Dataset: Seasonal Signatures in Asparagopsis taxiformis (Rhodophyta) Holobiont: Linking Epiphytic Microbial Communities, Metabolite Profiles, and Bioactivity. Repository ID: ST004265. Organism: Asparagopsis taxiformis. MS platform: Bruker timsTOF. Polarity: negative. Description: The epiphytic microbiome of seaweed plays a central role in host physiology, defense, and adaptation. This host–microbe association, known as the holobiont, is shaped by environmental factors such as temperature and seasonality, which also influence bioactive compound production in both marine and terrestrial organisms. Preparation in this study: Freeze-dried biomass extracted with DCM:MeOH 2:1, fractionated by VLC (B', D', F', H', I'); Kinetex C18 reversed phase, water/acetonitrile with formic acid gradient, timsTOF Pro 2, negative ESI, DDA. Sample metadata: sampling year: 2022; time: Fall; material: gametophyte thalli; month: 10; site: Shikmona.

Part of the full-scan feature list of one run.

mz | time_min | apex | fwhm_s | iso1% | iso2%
138.9403 | 5.16 | 1.0e4 | 9 | - | -
424.6680 | 5.16 | 1.0e4 | 10 | - | -
140.9381 | 5.16 | 8.5e3 | 10 | - | -
379.0416 | 5.19 | 2.9e4 | 9 | 14 | -
335.0518 | 5.19 | 1.8e4 | 9 | 14 | -
420.6756 | 5.19 | 8.5e3 | 37 | - | -
180.8424 | 5.26 | 1.8e4 | 81 | - | -
178.8444 | 5.26 | 1.7e4 | 93 | - | -
162.8412 | 5.29 | 2.2e5 | 56 | - | -
226.8350 | 5.29 | 2.7e4 | 46 | - | -
230.8313 | 5.29 | 2.5e4 | 44 | - | -
228.8333 | 5.31 | 5.3e4 | 42 | - | -
502.5792 | 5.31 | 3.9e4 | 10 | 7 | 97
500.5812 | 5.31 | 2.0e4 | 10 | - | -
506.5751 | 5.31 | 1.9e4 | 10 | - | -
372.6732 | 5.34 | 6.4e5 | 37 | 3 | 67
160.8432 | 5.34 | 4.6e5 | 56 | - | -
370.6753 | 5.34 | 4.6e5 | 37 | 3 | -
368.6774 | 5.34 | 1.1e5 | 37 | - | -
376.6692 | 5.34 | 1.0e5 | 37 | 4 | -
239.0781 | 5.34 | 1.8e4 | 30 | 19 | -
158.8453 | 5.36 | 2.3e5 | 56 | - | -
418.6783 | 5.36 | 1.1e4 | 38 | - | -
416.6805 | 5.38 | 8.7e3 | 45 | - | -
478.7465 | 5.41 | 1.6e4 | 8 | - | -
476.7486 | 5.41 | 1.0e4 | 7 | - | -
418.2001 | 5.43 | 4.2e4 | 9 | 23 | -
293.1766 | 5.48 | 8.9e4 | 7 | 18 | -
236.1059 | 5.48 | 3.0e4 | 7 | 16 | -
482.6740 | 5.48 | 2.3e4 | 6 | - | -
480.6759 | 5.48 | 1.6e4 | 6 | - | -
484.6717 | 5.48 | 1.5e4 | 6 | - | -
221.1551 | 5.48 | 1.5e4 | 7 | - | -
460.6715 | 5.50 | 2.1e4 | 7 | - | -
462.6693 | 5.50 | 1.6e4 | 7 | - | -
458.6735 | 5.50 | 1.4e4 | 7 | - | -
448.7529 | 5.50 | 9.6e3 | 7 | - | -
446.7553 | 5.50 | 9.4e3 | 8 | - | -
492.5947 | 5.55 | 7.9e4 | 8 | 5 | 96
490.5966 | 5.55 | 3.8e4 | 8 | 5 | -
